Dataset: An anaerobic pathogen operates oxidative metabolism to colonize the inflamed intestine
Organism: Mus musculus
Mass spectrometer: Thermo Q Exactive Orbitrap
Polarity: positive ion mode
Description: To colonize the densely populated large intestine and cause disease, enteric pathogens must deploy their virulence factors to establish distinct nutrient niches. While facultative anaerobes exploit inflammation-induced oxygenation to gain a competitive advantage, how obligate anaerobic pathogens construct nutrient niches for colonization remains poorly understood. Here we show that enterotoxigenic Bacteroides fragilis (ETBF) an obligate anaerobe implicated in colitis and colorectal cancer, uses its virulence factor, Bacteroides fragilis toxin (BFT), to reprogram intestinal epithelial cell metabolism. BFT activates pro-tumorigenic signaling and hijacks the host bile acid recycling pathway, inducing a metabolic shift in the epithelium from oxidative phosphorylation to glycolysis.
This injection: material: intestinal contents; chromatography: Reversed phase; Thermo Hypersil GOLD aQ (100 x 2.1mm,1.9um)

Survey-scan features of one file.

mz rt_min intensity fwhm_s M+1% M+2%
192.118 1.37 1.1e7 2 20 -
156.066 1.38 1.9e7 2 6 -
145.134 1.38 1.7e7 2 8 -
124.039 1.39 9.0e7 2 6 -
150.058 1.39 2.4e7 1 - -
123.055 1.40 1.3e7 2 7 -
150.059 1.40 1.5e8 2 6 4
229.155 1.40 1.4e8 2 12 1
137.046 1.40 1.2e8 2 6 -
230.186 1.40 8.7e7 2 12 -
245.150 1.40 3.5e7 5 13 -
133.032 1.40 2.5e7 2 5 4
146.118 1.40 1.6e7 2 7 -
189.124 1.40 1.3e7 2 9 -
182.081 1.40 1.1e7 2 9 -
153.041 1.40 9.7e6 2 6 -
173.140 1.40 9.0e6 2 8 -
166.121 1.40 1.2e7 3 20 -
289.139 1.40 1.1e7 2 12 -
303.119 1.41 2.6e7 2 13 -
113.035 1.41 9.2e6 2 5 -
241.155 1.43 1.6e7 9 13 1
323.183 1.43 9.3e6 3 15 -
271.140 1.43 2.8e7 3 12 -
268.104 1.44 4.6e7 2 11 -
130.050 1.45 1.1e7 3 6 -
84.081 1.45 2.3e7 1 - -
182.081 1.47 5.7e7 1 - -
84.081 1.48 2.7e7 5 - -
165.055 1.48 1.7e7 1 11 -
190.071 1.48 2.2e7 3 8 1
371.145 1.48 1.1e7 2 20 2
182.081 1.49 1.6e8 2 10 1
136.076 1.49 1.4e7 3 10 -
165.055 1.49 1.7e7 1 10 -
152.057 1.50 1.1e7 1 - -
252.109 1.51 3.9e7 2 11 -
284.099 1.52 6.4e7 2 11 1
267.134 1.52 4.3e7 3 15 1
152.057 1.52 1.5e7 2 5 -
137.046 1.54 6.9e7 1 6 -
269.088 1.55 5.4e7 3 11 1
537.169 1.55 1.6e7 2 20 3
137.046 1.56 6.9e7 2 6 -
84.081 1.56 2.8e7 2 - -
84.081 1.57 2.6e7 1 - -
102.128 1.57 9.5e6 2 7 -
241.155 1.57 1.1e7 11 - -
205.119 1.61 1.2e7 3 9 1
152.057 1.63 1.1e7 2 6 -
268.104 1.63 1.0e7 2 11 7
84.081 1.64 2.6e7 4 - -
271.140 1.64 1.2e7 2 12 -
189.123 1.68 3.1e7 3 9 1
86.097 1.69 1.2e7 1 - -
84.081 1.70 2.8e7 5 - -
233.150 1.70 1.2e7 3 11 -
86.097 1.71 3.8e7 1 - -
132.102 1.72 1.9e8 2 7 -
86.097 1.72 4.6e7 2 6 -
132.102 1.73 1.5e8 1 7 1
219.134 1.73 1.8e7 3 10 1
132.102 1.74 1.7e8 2 6 -
175.108 1.75 1.1e7 3 9 -
84.081 1.77 2.4e7 2 - -
84.081 1.81 2.7e7 3 - -
84.081 1.83 2.8e7 2 - -
86.097 1.83 9.2e6 1 - -
86.097 1.84 2.1e7 1 - -
84.081 1.85 2.9e7 3 - -
86.097 1.86 4.7e7 1 0 -
132.102 1.87 3.3e8 2 7 -
86.097 1.87 5.1e7 1 0 -
132.102 1.88 2.8e8 1 - -
229.155 1.88 4.6e7 4 11 1
86.097 1.88 4.4e7 2 - -
84.081 1.90 2.7e7 1 - -
84.081 1.91 2.5e7 1 - -
203.139 1.92 9.5e6 3 10 -
224.078 1.93 2.0e7 1 - -
224.078 1.95 3.6e7 3 8 1
84.081 1.96 2.5e7 2 7 -
84.081 1.96 3.0e7 2 5 -
434.189 1.97 1.2e8 4 18 9
84.081 1.99 2.7e7 1 - -
84.081 2.02 2.7e7 2 - -
84.081 2.03 2.5e7 1 - -
84.081 2.07 2.7e7 3 - -
84.081 2.09 2.5e7 3 - -
84.081 2.13 2.4e7 1 - -
84.081 2.14 2.5e7 2 - -
84.081 2.15 2.5e7 1 - -
84.081 2.17 2.6e7 4 - -
84.081 2.23 2.7e7 1 - -
84.081 2.26 2.6e7 3 0 -
84.081 2.29 2.6e7 3 - -
84.081 2.34 2.5e7 3 - -
84.081 2.35 2.4e7 1 - -
84.081 2.36 2.6e7 1 - -
84.081 2.37 2.6e7 1 - -
